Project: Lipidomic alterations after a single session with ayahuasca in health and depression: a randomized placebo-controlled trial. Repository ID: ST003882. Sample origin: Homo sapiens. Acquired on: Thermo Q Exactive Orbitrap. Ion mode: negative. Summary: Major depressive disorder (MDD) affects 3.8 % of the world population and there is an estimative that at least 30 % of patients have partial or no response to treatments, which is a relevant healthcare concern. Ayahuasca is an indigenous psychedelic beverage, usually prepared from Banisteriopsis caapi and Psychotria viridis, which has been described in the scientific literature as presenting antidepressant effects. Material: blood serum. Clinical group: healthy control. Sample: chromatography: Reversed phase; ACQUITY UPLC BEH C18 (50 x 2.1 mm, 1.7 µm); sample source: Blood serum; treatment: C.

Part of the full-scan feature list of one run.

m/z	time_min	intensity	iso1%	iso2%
257.0519	9.86	1.2e5	-	-
393.1710	9.86	1.1e5	-	-
630.3414	9.86	1.0e5	-	-
282.2523	9.86	9.8e4	-	-
171.0201	9.86	9.1e4	-	-
531.2837	9.86	8.7e4	-	-
280.9742	9.87	2.0e5	-	-
248.0801	9.87	1.5e5	-	-
768.3154	9.87	1.4e5	-	-
478.9343	9.87	9.3e4	-	-
197.0821	9.87	8.8e4	-	-
300.2627	9.88	1.5e5	-	-
301.9807	9.88	1.3e5	-	-
363.2024	9.88	1.1e5	-	-
407.2655	9.88	1.1e5	-	-
333.1556	9.88	8.6e4	-	-
202.9970	9.89	2.1e5	-	-
563.2844	9.89	1.3e5	-	-
389.1819	9.89	1.2e5	-	-
361.1869	9.89	1.2e5	-	-
408.8697	9.89	1.2e5	-	-
245.9970	9.89	1.1e5	-	-
303.1447	9.89	9.1e4	-	-
387.3300	9.90	1.7e5	-	-
227.1291	9.90	1.6e5	-	-
364.8892	9.90	1.6e5	-	-
217.0858	9.90	1.5e5	-	-
537.3813	9.90	1.4e5	-	-
241.1809	9.92	1.2e5	-	-
375.8943	9.92	1.1e5	-	-
235.9537	9.93	2.7e5	-	-
289.1294	9.93	1.1e5	-	-
777.6158	9.95	1.9e5	-	-
467.2864	9.95	1.9e5	-	-
285.2074	9.95	1.5e5	-	-
182.9885	9.95	1.3e5	-	-
285.1345	9.95	1.0e5	-	-
141.0114	9.96	2.5e5	-	-
684.5976	9.96	1.6e5	-	-
278.0008	9.96	1.3e5	-	-
688.3117	9.96	1.2e5	-	-
127.0765	9.96	1.1e5	-	-
762.6001	9.96	1.1e5	-	-
475.2549	9.98	1.4e5	-	-
283.1917	9.98	1.3e5	-	-
465.0416	9.98	1.1e5	-	-
653.5834	9.99	2.5e5	-	-
471.2893	9.99	1.5e5	-	-
644.3563	9.99	1.4e5	-	-
122.0329	9.99	1.4e5	-	-
327.2541	9.99	1.3e5	-	-
287.9115	9.99	1.2e5	-	-
369.3011	10.00	1.8e5	-	-
271.2283	10.00	1.7e5	-	-
229.0449	10.00	1.5e5	-	-
229.1080	10.00	1.4e5	-	-
681.3021	10.00	1.3e5	-	-
371.1710	10.00	1.2e5	-	-
252.9787	10.00	1.1e5	-	-
301.2020	10.00	9.7e4	-	-
465.2799	10.01	2.6e5	-	-
767.2863	10.01	1.7e5	-	-
314.9156	10.01	1.4e5	-	-
391.3058	10.01	9.4e4	-	-
550.5288	10.02	2.3e5	-	-
503.2864	10.02	1.2e5	-	-
445.2437	10.02	8.9e4	-	-
403.2340	10.04	9.8e4	-	-
125.0971	10.05	1.6e5	-	-
661.5263	10.05	1.5e5	-	-
341.1964	10.05	1.4e5	-	-
162.0197	10.05	1.4e5	-	-
315.1811	10.05	1.3e5	-	-
379.0549	10.05	1.2e5	-	-
312.8991	10.05	1.1e5	-	-
531.2839	10.06	1.4e5	-	-
159.1026	10.06	1.4e5	-	-
227.0924	10.06	1.3e5	-	-
118.0411	10.06	1.2e5	-	-
828.2828	10.06	1.0e5	-	-
375.2029	10.06	1.0e5	-	-
194.9888	10.07	1.7e5	-	-
209.9691	10.07	1.5e5	-	-
285.2071	10.07	1.4e5	-	-
194.9281	10.07	1.3e5	-	-
419.2287	10.07	1.1e5	-	-
415.1977	10.07	1.1e5	-	-
417.2497	10.07	1.0e5	-	-
228.0453	10.08	3.1e5	-	-
217.0131	10.08	2.8e5	-	-
711.3034	10.08	1.3e5	-	-
149.0095	10.08	1.3e5	-	-
215.1289	10.10	1.3e5	-	-
380.0329	10.11	3.8e5	-	-
459.2604	10.11	1.5e5	-	-
141.0242	10.11	1.4e5	-	-
141.0920	10.11	1.3e5	-	-
245.1031	10.11	1.1e5	-	-
141.0112	10.12	2.8e5	-	-
431.0302	10.12	1.8e5	-	-
269.0131	10.12	1.5e5	-	-
375.1661	10.12	1.3e5	-	-
275.1506	10.12	1.1e5	-	-
429.2129	10.12	9.9e4	-	-
537.3814	10.13	1.9e5	-	-
621.5826	10.14	2.5e5	-	-
563.2839	10.14	1.7e5	-	-
192.1394	10.14	1.7e5	-	-
343.1761	10.14	1.2e5	-	-
487.2901	10.14	1.0e5	-	-
217.0137	10.16	3.7e5	-	-
447.3336	10.16	3.5e5	-	-
178.1237	10.16	1.6e5	-	-
252.9789	10.16	1.5e5	-	-
509.3157	10.16	1.5e5	-	-
561.3261	10.17	3.1e5	-	-
409.4051	10.17	3.1e5	-	-
661.5266	10.17	3.0e5	-	-
449.0982	10.17	2.3e5	-	-
750.3042	10.17	2.0e5	-	-
353.9292	10.17	1.9e5	-	-
825.3083	10.17	1.7e5	-	-
478.9862	10.17	1.5e5	-	-
227.1292	10.17	1.4e5	-	-
665.5833	10.17	1.4e5	-	-
568.3534	10.18	2.4e5	-	-
211.1340	10.18	2.1e5	-	-
441.0181	10.18	1.4e5	-	-
283.1917	10.19	2.1e5	-	-
387.2026	10.19	2.1e5	-	-
354.0137	10.19	1.7e5	-	-
619.3502	10.19	1.5e5	-	-
677.2892	10.20	1.1e5	-	-
665.6096	10.22	1.8e5	-	-
180.0667	10.22	1.7e5	-	-
483.0021	10.22	1.4e5	-	-
461.2399	10.22	1.2e5	-	-
209.0671	10.22	1.2e5	-	-
397.9312	10.23	1.7e5	-	-
314.8734	10.23	1.6e5	-	-
473.2819	10.23	1.5e5	-	-
268.9017	10.24	1.8e5	-	-
372.8864	10.24	1.7e5	-	-
442.9800	10.25	2.3e5	-	-
345.1555	10.25	1.6e5	-	-
423.4209	10.26	3.5e5	-	-
301.0778	10.26	2.0e5	-	-
465.4311	10.28	2.7e5	-	-
537.3127	10.28	2.5e5	-	-
259.1551	10.28	2.0e5	-	-
224.0234	10.28	1.8e5	-	-
276.9589	10.28	1.7e5	-	-
217.1081	10.28	1.7e5	-	-
285.1347	10.28	1.4e5	-	-
241.1446	10.28	1.3e5	-	-
287.9118	10.29	2.4e5	-	-
144.1110	10.29	2.3e5	-	-
537.2920	10.29	1.9e5	-	-
507.4781	10.29	1.9e5	-	-
217.0893	10.29	1.8e5	-	-
363.0426	10.29	1.7e5	-	-
305.1606	10.29	1.6e5	-	-
500.9167	10.29	1.5e5	-	-
465.3521	10.29	1.5e5	-	-
465.2800	10.30	3.6e5	-	-
364.8891	10.30	2.3e5	-	-
430.8356	10.30	1.9e5	-	-
441.0182	10.30	1.8e5	-	-
403.1973	10.30	1.8e5	-	-
376.8918	10.30	1.6e5	-	-
318.0367	10.31	3.2e5	-	-
287.0446	10.31	2.7e5	-	-
437.2766	10.31	2.3e5	-	-
416.9415	10.31	1.9e5	-	-
512.8381	10.31	1.7e5	-	-
346.8789	10.31	1.7e5	-	-
743.3354	10.31	1.4e5	-	-
389.0767	10.32	3.5e5	-	-
330.9471	10.32	3.0e5	-	-
268.9016	10.32	2.1e5	-	-
686.5692	10.32	1.9e5	-	-
312.8991	10.33	3.1e5	-	-
259.1188	10.35	2.1e5	-	-
202.9970	10.36	2.1e5	-	-
201.0770	10.36	2.1e5	-	-
203.9827	10.36	2.0e5	-	-
275.0264	10.36	2.0e5	-	-
468.8370	10.36	2.0e5	-	-
185.0820	10.37	2.9e5	-	-
597.2176	10.37	2.5e5	-	-
490.8187	10.37	2.1e5	-	-
141.0534	10.37	1.9e5	-	-
572.8227	10.38	2.2e5	-	-
407.2823	10.38	2.0e5	-	-
172.1424	10.38	1.6e5	-	-
199.0977	10.40	3.2e5	-	-
211.1339	10.40	2.2e5	-	-
377.0042	10.40	2.2e5	-	-
376.8918	10.40	2.0e5	-	-
396.8765	10.41	3.8e5	-	-
336.9520	10.41	3.6e5	-	-
355.0107	10.41	3.6e5	-	-
526.3314	10.41	3.5e5	-	-
973.7843	10.41	3.0e5	-	-
534.8212	10.41	2.8e5	-	-
759.5657	10.41	2.7e5	-	-
319.0340	10.41	2.5e5	-	-
192.1395	10.41	2.5e5	-	-
465.3519	10.41	2.3e5	-	-
495.3381	10.41	2.3e5	-	-
538.3063	10.41	2.3e5	-	-
331.1762	10.41	2.2e5	-	-
693.3392	10.41	1.7e5	-	-
393.2678	10.41	1.7e5	-	-
172.9619	10.41	1.6e5	-	-
445.2435	10.41	1.5e5	-	-
593.3176	10.42	3.8e5	-	-
766.2884	10.42	3.5e5	-	-
766.3427	10.42	2.7e5	-	-
269.0132	10.42	2.6e5	-	-
562.2890	10.42	2.1e5	-	-
369.3012	10.42	2.1e5	-	-
124.8486	10.42	1.6e5	-	-
365.0319	10.43	3.7e5	-	-
445.2571	10.43	3.6e5	-	-
598.3516	10.43	3.2e5	-	-
423.3847	10.43	2.4e5	-	-
869.6107	10.43	2.4e5	-	-
300.9123	10.43	2.1e5	-	-
431.2285	10.43	2.1e5	-	-
113.0609	10.43	1.9e5	-	-
271.1189	10.44	3.0e5	-	-
695.6307	10.44	2.9e5	-	-
314.8737	10.44	2.9e5	-	-
804.2633	10.44	2.4e5	-	-
639.2648	10.44	2.2e5	-	-
465.5732	10.44	2.1e5	-	-
617.2677	10.45	3.5e5	-	-
769.3167	10.45	3.4e5	-	-
437.0257	10.45	3.1e5	-	-
733.5663	10.45	2.9e5	-	-
316.9246	10.45	2.8e5	-	-
819.3130	10.45	2.6e5	-	-
217.0872	10.45	2.4e5	-	-
612.3676	10.45	2.2e5	-	-
141.0613	10.45	2.1e5	-	-
437.2764	10.45	1.8e5	-	-
671.5812	10.45	1.8e5	-	-
334.9930	10.47	3.7e5	-	-
487.2905	10.47	2.3e5	-	-
259.1552	10.47	2.2e5	-	-
360.0167	10.47	2.0e5	-	-
416.8840	10.47	1.9e5	-	-
547.2613	10.48	2.9e5	-	-
401.9997	10.48	2.4e5	-	-
537.0138	10.48	2.3e5	-	-
242.1763	10.48	2.1e5	-	-
314.9157	10.49	3.6e5	-	-
314.9806	10.49	3.4e5	-	-
762.6001	10.49	3.2e5	-	-
711.3427	10.49	2.7e5	-	-
415.8874	10.49	2.5e5	-	-
465.0395	10.49	1.8e5	-	-
353.9296	10.50	3.7e5	-	-
925.6295	10.50	3.1e5	-	-
407.2824	10.50	3.0e5	-	-
254.9067	10.50	2.9e5	-	-
257.1033	10.50	2.5e5	-	-
333.1557	10.50	2.2e5	-	-
245.1030	10.50	1.9e5	-	-
480.3256	10.51	3.8e5	-	-
196.9943	10.51	3.6e5	-	-
557.3004	10.51	2.7e5	-	-
156.9985	10.51	2.6e5	-	-
418.9549	10.51	2.5e5	-	-
397.9312	10.51	2.3e5	-	-
201.0768	10.51	2.2e5	-	-
300.2626	10.51	1.9e5	-	-
198.9755	10.53	2.3e5	-	-
751.3054	10.53	1.9e5	-	-
350.8502	10.54	3.5e5	-	-
592.9220	10.54	3.3e5	-	-
572.8768	10.54	3.3e5	-	-
375.2937	10.54	3.0e5	-	-
402.9983	10.54	2.6e5	-	-
689.3101	10.54	2.5e5	-	-
369.3014	10.54	2.0e5	-	-
301.1658	10.54	1.8e5	-	-
697.3275	10.55	3.5e5	-	-
661.5263	10.55	3.1e5	-	-
224.0235	10.55	3.0e5	-	-
290.8837	10.55	3.0e5	-	-
330.9473	10.55	2.6e5	-	-
561.4525	10.56	3.7e5	-	-
621.4739	10.56	3.6e5	-	-
294.8884	10.56	3.3e5	-	-
216.0044	10.56	2.8e5	-	-
178.1238	10.56	2.7e5	-	-
707.6557	10.56	2.6e5	-	-
339.3268	10.56	2.5e5	-	-
471.2805	10.56	2.3e5	-	-
183.1026	10.56	2.3e5	-	-
556.8571	10.57	3.3e5	-	-
491.2460	10.57	3.1e5	-	-
203.0298	10.57	2.7e5	-	-
926.6329	10.57	2.4e5	-	-
544.2311	10.57	2.4e5	-	-
172.1424	10.57	2.3e5	-	-
801.3018	10.57	2.0e5	-	-
144.1110	10.57	2.0e5	-	-
510.9186	10.59	3.6e5	-	-
621.0015	10.59	3.6e5	-	-
338.9136	10.59	3.3e5	-	-
496.8906	10.60	3.6e5	-	-
275.0263	10.60	2.6e5	-	-
304.9643	10.60	2.6e5	-	-
472.9171	10.61	3.7e5	-	-
284.0305	10.61	3.7e5	-	-
437.2766	10.61	2.5e5	-	-
468.8366	10.61	2.3e5	-	-
209.0043	10.62	3.2e5	-	-
689.5579	10.62	3.1e5	-	-
314.8734	10.62	2.5e5	-	-
363.2024	10.62	2.0e5	-	-
215.0102	10.62	1.9e5	-	-
199.0977	10.63	3.2e5	-	-
483.0018	10.63	3.0e5	-	-
512.8556	10.63	2.6e5	-	-
522.2394	10.63	2.2e5	-	-
727.2820	10.64	3.3e5	-	-
487.2904	10.64	2.7e5	-	-
561.3265	10.64	2.7e5	-	-
447.3335	10.64	2.4e5	-	-
378.9848	10.64	2.3e5	-	-
325.3114	10.64	2.1e5	-	-
327.2541	10.64	1.9e5	-	-
328.9591	10.66	3.4e5	-	-
608.4541	10.66	3.3e5	-	-
549.5257	10.66	3.1e5	-	-
287.0447	10.66	3.1e5	-	-
563.2760	10.66	2.6e5	-	-
216.9178	10.66	2.6e5	-	-
751.3066	10.66	2.4e5	-	-
316.9247	10.66	2.2e5	-	-
141.0243	10.66	2.1e5	-	-
592.9219	10.67	3.3e5	-	-
183.0331	10.67	2.8e5	-	-
140.9723	10.67	2.4e5	-	-
612.3674	10.67	2.4e5	-	-
301.0778	10.68	2.3e5	-	-
418.9547	10.69	3.0e5	-	-
484.3130	10.69	2.7e5	-	-
198.9756	10.69	2.5e5	-	-
290.8837	10.69	2.5e5	-	-
168.0197	10.69	2.2e5	-	-
168.9141	10.69	2.0e5	-	-
643.5551	10.70	3.2e5	-	-
328.8848	10.70	3.2e5	-	-
703.6609	10.70	2.9e5	-	-
141.0615	10.70	2.6e5	-	-
301.1294	10.70	2.0e5	-	-
390.8432	10.70	1.9e5	-	-
724.2873	10.71	3.9e5	-	-
621.2080	10.71	3.4e5	-	-
216.0045	10.71	2.5e5	-	-
257.0521	10.71	2.0e5	-	-
126.9872	10.71	1.9e5	-	-
838.3278	10.73	3.8e5	-	-
875.3023	10.73	3.7e5	60	-
217.0880	10.73	2.8e5	-	-
618.3239	10.73	2.1e5	-	-
202.9970	10.74	2.4e5	-	-
375.2026	10.75	3.5e5	-	-
818.5920	10.75	3.2e5	-	-
224.9929	10.75	2.3e5	-	-
275.9716	10.75	2.2e5	-	-
456.9349	10.76	2.7e5	-	-
433.2085	10.76	2.6e5	-	-
338.2397	10.76	1.9e5	-	-
705.6764	10.77	3.7e5	-	-
416.9418	10.77	3.4e5	-	-
839.3264	10.77	3.4e5	-	-
749.7028	10.77	3.3e5	-	-
375.8944	10.77	3.3e5	-	-
373.0107	10.77	2.7e5	-	-
253.2175	10.77	2.5e5	-	-
405.2132	10.77	2.0e5	-	-
301.0109	10.79	2.8e5	-	-
445.2580	10.79	2.6e5	-	-
434.9520	10.79	2.5e5	-	-
101.0608	10.80	2.6e5	-	-
813.3366	10.80	2.1e5	-	-
334.9385	10.81	2.9e5	-	-
204.0001	10.81	2.9e5	-	-
275.1504	10.81	2.3e5	-	-
598.9387	10.82	2.5e5	-	-
264.1609	10.82	2.3e5	-	-
378.9851	10.82	2.1e5	-	-
375.2937	10.82	2.0e5	-	-
180.0667	10.82	1.9e5	-	-
